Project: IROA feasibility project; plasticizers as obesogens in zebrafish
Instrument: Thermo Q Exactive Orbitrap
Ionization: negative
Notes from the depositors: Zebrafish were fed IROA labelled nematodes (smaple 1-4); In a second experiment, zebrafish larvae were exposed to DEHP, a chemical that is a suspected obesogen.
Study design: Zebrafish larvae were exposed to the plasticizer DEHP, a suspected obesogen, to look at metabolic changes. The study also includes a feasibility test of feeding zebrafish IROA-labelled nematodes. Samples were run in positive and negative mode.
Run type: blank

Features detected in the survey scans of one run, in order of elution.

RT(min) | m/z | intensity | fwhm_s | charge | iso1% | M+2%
4.31 | 196.921 | 6.7e4 | 328 | - | - | -
4.31 | 89.076 | 5.2e4 | 2 | - | - | -
4.32 | 91.995 | 1.3e4 | 5 | - | - | -
4.32 | 530.879 | 3.0e4 | 29 | - | - | -
4.32 | 160.842 | 1.6e4 | 1 | - | - | -
4.33 | 150.983 | 1.3e4 | 6 | - | - | -
4.33 | 100.985 | 2.4e4 | 8 | - | - | -
4.33 | 310.930 | 2.3e4 | 2 | - | - | -
4.33 | 146.009 | 1.3e4 | 2 | - | - | -
4.34 | 112.004 | 1.4e4 | 3 | - | - | -
4.34 | 202.941 | 7.5e4 | 311 | - | - | -
4.34 | 170.921 | 1.3e4 | 2 | - | - | -
4.34 | 231.978 | 1.9e4 | 4 | - | - | -
4.34 | 189.999 | 1.6e4 | 6 | - | - | -
4.35 | 119.947 | 8.7e3 | 5 | - | - | -
4.36 | 126.944 | 1.3e4 | 2 | - | - | -
4.36 | 524.863 | 1.2e4 | 5 | - | - | -
4.36 | 219.948 | 2.3e4 | 1 | - | - | -
4.37 | 238.877 | 2.4e4 | 3 | - | - | -
4.37 | 127.015 | 1.6e4 | 2 | - | - | -
4.37 | 254.884 | 1.4e4 | 1 | - | - | -
4.38 | 116.850 | 1.2e4 | 5 | - | - | -
4.38 | 168.926 | 8.8e3 | 6 | - | - | -
4.38 | 312.895 | 3.4e4 | 47 | - | - | -
4.38 | 219.893 | 2.1e4 | 5 | - | - | -
4.38 | 226.928 | 1.7e4 | 10 | - | - | -
4.38 | 308.930 | 1.7e4 | 1 | - | - | -
4.38 | 117.019 | 1.1e4 | 2 | - | - | -
4.38 | 208.937 | 8.7e3 | 4 | - | - | -
4.38 | 144.975 | 3.6e4 | 3 | - | - | -
4.41 | 101.007 | 1.6e4 | 6 | - | - | -
4.41 | 117.015 | 1.4e4 | 6 | - | - | -
4.42 | 92.007 | 6.6e4 | 5 | - | - | -
4.42 | 334.877 | 9.0e3 | 8 | - | - | -
4.43 | 103.003 | 2.5e4 | 8 | - | - | -
4.44 | 102.949 | 1.4e4 | 5 | - | - | -
4.44 | 91.995 | 1.3e4 | 3 | - | - | -
4.44 | 262.892 | 1.2e4 | 6 | - | - | -
4.44 | 229.963 | 2.0e4 | 4 | - | - | -
4.44 | 197.940 | 1.5e4 | 2 | - | - | -
4.44 | 330.922 | 2.0e4 | 1 | - | - | -
4.44 | 136.932 | 2.0e4 | 5 | - | - | -
4.44 | 318.829 | 1.7e4 | 3 | - | - | -
4.44 | 227.900 | 1.3e4 | 2 | - | - | -
4.45 | 160.918 | 1.9e4 | 2 | - | - | -
4.45 | 115.999 | 1.7e4 | 4 | - | - | -
4.45 | 307.928 | 5.7e4 | 311 | - | - | -
4.45 | 290.947 | 3.1e4 | 3 | - | - | -
4.45 | 206.972 | 1.4e4 | 3 | - | - | -
4.45 | 434.869 | 1.4e4 | 4 | - | - | -
4.45 | 176.952 | 1.3e4 | 3 | - | - | -
4.46 | 254.884 | 1.6e4 | 4 | - | - | -
4.46 | 180.999 | 1.8e4 | 2 | - | - | -
4.46 | 178.884 | 1.4e4 | 2 | - | - | -
4.47 | 203.983 | 1.8e4 | 1 | - | - | -
4.47 | 91.026 | 1.1e4 | 20 | - | - | -
4.47 | 126.944 | 1.2e4 | 7 | - | - | -
4.47 | 208.938 | 1.1e4 | 4 | - | - | -
4.47 | 128.959 | 1.7e4 | 2 | - | - | -
4.48 | 286.933 | 2.0e4 | 3 | - | - | -
4.48 | 103.999 | 1.5e4 | 9 | - | - | -
4.48 | 198.918 | 1.4e4 | 2 | - | - | -
4.49 | 92.007 | 7.1e4 | 19 | - | - | -
4.50 | 157.979 | 2.2e4 | 1 | - | - | -
4.50 | 144.945 | 2.0e4 | 1 | - | - | -
4.50 | 120.002 | 1.7e4 | 1 | - | - | -
4.50 | 116.949 | 1.4e4 | 20 | - | - | -
4.50 | 141.030 | 1.4e4 | 1 | - | - | -
4.50 | 111.020 | 1.6e4 | 2 | - | - | -
4.51 | 100.985 | 2.3e4 | 4 | - | - | -
4.51 | 299.859 | 1.4e4 | 2 | - | - | -
4.51 | 103.999 | 1.7e4 | 2 | - | - | -
4.51 | 642.858 | 8.6e3 | 6 | - | - | -
4.52 | 89.024 | 3.0e4 | 10 | - | - | -
4.52 | 256.902 | 2.2e4 | 5 | - | - | -
4.52 | 196.941 | 2.0e4 | 2 | - | - | -
4.53 | 374.911 | 2.5e4 | 5 | - | - | -
4.53 | 263.939 | 2.3e4 | 2 | - | - | -
4.53 | 180.999 | 2.3e4 | 3 | - | - | -
4.53 | 117.017 | 1.5e4 | 5 | - | - | -
4.54 | 89.076 | 8.1e4 | 2 | - | - | -
4.54 | 98.024 | 2.4e4 | 5 | - | - | -
4.54 | 316.947 | 1.3e4 | 2 | - | - | -
4.54 | 120.002 | 2.1e4 | 1 | - | - | -
4.54 | 229.915 | 8.7e3 | 2 | - | - | -
4.55 | 102.949 | 1.5e4 | 6 | - | - | -
4.55 | 199.937 | 1.5e4 | 1 | - | - | -
4.55 | 344.880 | 2.2e4 | 2 | - | - | -
4.56 | 308.914 | 2.0e4 | 5 | - | - | -
4.56 | 184.970 | 2.6e4 | 13 | - | - | -
4.56 | 146.966 | 9.7e3 | 9 | - | - | -
4.58 | 117.114 | 9.0e3 | 2 | - | - | -
4.59 | 198.894 | 2.9e4 | 9 | - | - | -
4.59 | 103.999 | 1.5e4 | 2 | - | - | -
4.59 | 78.958 | 2.3e4 | 3 | - | - | -
4.59 | 128.035 | 1.3e4 | 2 | - | - | -
4.60 | 352.906 | 1.2e4 | 4 | - | - | -
4.61 | 340.937 | 2.6e4 | 2 | - | - | -
4.61 | 352.931 | 2.4e4 | 6 | - | - | -
4.61 | 120.002 | 2.1e4 | 3 | - | - | -
4.61 | 91.995 | 1.7e4 | 2 | - | - | -
4.62 | 117.019 | 1.2e4 | 2 | - | - | -
4.62 | 116.035 | 1.9e4 | 1 | - | - | -
4.63 | 524.861 | 1.6e4 | 3 | - | - | -
4.63 | 88.901 | 8.0e4 | 4 | - | - | -
4.63 | 126.944 | 1.4e4 | 2 | - | - | -
4.63 | 208.937 | 8.7e3 | 9 | - | - | -
4.64 | 238.914 | 1.3e4 | 3 | - | - | -
4.64 | 116.949 | 1.5e4 | 11 | - | - | -
4.65 | 308.914 | 2.4e4 | 3 | - | - | -
4.65 | 89.077 | 3.5e4 | 3 | - | - | -
4.66 | 290.933 | 1.7e4 | 2 | - | - | -
4.66 | 334.877 | 1.9e4 | 2 | - | - | -
4.66 | 114.984 | 1.3e4 | 3 | - | - | -
4.67 | 229.915 | 1.4e4 | 2 | - | - | -
4.67 | 140.980 | 1.2e4 | 9 | - | - | -
4.67 | 100.988 | 7.6e4 | 7 | - | - | -
4.67 | 229.963 | 1.8e4 | 2 | - | - | -
4.68 | 231.955 | 1.5e4 | 5 | - | - | -
4.68 | 149.009 | 1.5e4 | 1 | - | - | -
4.68 | 270.917 | 1.4e4 | 3 | - | - | -
4.68 | 340.937 | 2.7e4 | 17 | - | - | -
4.69 | 88.901 | 6.9e4 | 2 | - | - | -
4.69 | 269.855 | 1.2e4 | 13 | - | - | -
4.69 | 238.877 | 2.3e4 | 2 | - | - | -
4.69 | 116.949 | 1.1e4 | 8 | - | - | -
4.70 | 116.035 | 8.7e3 | 4 | - | - | -
4.70 | 231.978 | 2.2e4 | 2 | - | - | -
4.70 | 115.015 | 1.9e4 | 2 | - | - | -
4.70 | 129.976 | 8.8e3 | 13 | - | - | -
4.71 | 446.900 | 1.8e4 | 2 | - | - | -
4.71 | 118.951 | 1.3e4 | 4 | - | - | -
4.71 | 199.937 | 8.7e3 | 9 | - | - | -
4.72 | 100.988 | 7.1e4 | 2 | - | - | -
4.73 | 102.949 | 1.8e4 | 8 | - | - | -
4.73 | 318.829 | 1.6e4 | 1 | - | - | -
4.73 | 310.931 | 2.2e4 | 1 | - | - | -
4.74 | 130.014 | 2.1e4 | 3 | - | - | -
4.74 | 328.907 | 3.0e4 | 4 | - | - | -
4.75 | 642.859 | 1.4e4 | 1 | - | - | -
4.75 | 308.914 | 1.9e4 | 2 | - | - | -
4.75 | 117.114 | 9.3e3 | 5 | - | - | -
4.76 | 100.988 | 8.5e4 | 9 | - | - | -
4.76 | 146.966 | 1.2e4 | 11 | - | - | -
4.77 | 91.995 | 1.4e4 | 3 | - | - | -
4.77 | 128.959 | 1.8e4 | 3 | - | - | -
4.77 | 238.913 | 1.2e4 | 11 | - | - | -
4.77 | 176.952 | 1.2e4 | 8 | - | - | -
4.78 | 88.901 | 6.6e4 | 3 | - | - | -
4.78 | 89.076 | 5.9e4 | 3 | - | - | -
4.78 | 157.979 | 2.0e4 | 1 | - | - | -
4.78 | 112.989 | 1.8e4 | 5 | - | - | -
4.78 | 199.936 | 1.7e4 | 2 | - | - | -
4.78 | 103.999 | 1.5e4 | 1 | - | - | -
4.78 | 464.909 | 1.4e4 | 2 | - | - | -
4.79 | 242.906 | 1.6e4 | 2 | - | - | -
4.79 | 111.020 | 1.4e4 | 10 | - | - | -
4.80 | 162.839 | 1.4e4 | 2 | - | - | -
4.80 | 219.893 | 2.2e4 | 4 | - | - | -
4.80 | 419.906 | 1.9e4 | 1 | - | - | -
4.80 | 100.985 | 2.2e4 | 5 | - | - | -
4.80 | 114.984 | 1.8e4 | 1 | - | - | -
4.80 | 126.944 | 1.3e4 | 6 | - | - | -
4.81 | 116.035 | 1.5e4 | 2 | - | - | -
4.81 | 254.884 | 1.4e4 | 1 | - | - | -
4.81 | 144.945 | 1.9e4 | 3 | - | - | -
4.81 | 316.948 | 1.5e4 | 1 | - | - | -
4.81 | 226.927 | 1.4e4 | 1 | - | - | -
4.82 | 269.855 | 1.6e4 | 4 | - | - | -
4.82 | 101.007 | 1.6e4 | 2 | - | - | -
4.82 | 89.076 | 8.5e4 | 2 | - | - | -
4.82 | 116.950 | 1.5e4 | 2 | - | - | -
4.82 | 270.917 | 8.7e3 | 7 | - | - | -
4.85 | 302.899 | 2.2e4 | 4 | - | - | -
4.86 | 344.880 | 2.0e4 | 1 | - | - | -
4.86 | 330.922 | 2.5e4 | 3 | - | - | -
4.86 | 299.859 | 8.6e3 | 6 | - | - | -
4.87 | 446.900 | 1.7e4 | 2 | - | - | -
4.87 | 140.980 | 1.4e4 | 2 | - | - | -
4.87 | 219.893 | 2.0e4 | 2 | - | - | -
4.87 | 117.114 | 1.7e4 | 1 | - | - | -
4.87 | 82.971 | 1.5e4 | 4 | - | - | -
4.88 | 358.947 | 1.4e4 | 7 | - | - | -
4.88 | 146.010 | 1.3e4 | 3 | - | - | -
4.89 | 308.930 | 1.8e4 | 2 | - | - | -
4.89 | 211.981 | 1.5e4 | 2 | - | - | -
4.89 | 148.025 | 2.3e4 | 4 | - | - | -
4.89 | 263.939 | 1.9e4 | 2 | - | - | -
4.89 | 198.917 | 1.2e4 | 2 | - | - | -
4.89 | 100.988 | 7.4e4 | 2 | - | - | -
4.89 | 189.999 | 1.5e4 | 3 | - | - | -
4.89 | 102.020 | 1.5e4 | 5 | - | - | -
4.89 | 180.900 | 8.7e3 | 9 | - | - | -
4.90 | 308.915 | 2.2e4 | 5 | - | - | -
4.91 | 144.945 | 2.1e4 | 4 | - | - | -
4.91 | 117.016 | 1.4e4 | 13 | - | - | -
4.92 | 310.917 | 8.9e3 | 5 | - | - | -
4.92 | 160.842 | 1.5e4 | 2 | - | - | -
4.92 | 100.988 | 6.4e4 | 1 | - | - | -
4.93 | 117.018 | 1.3e4 | 5 | - | - | -
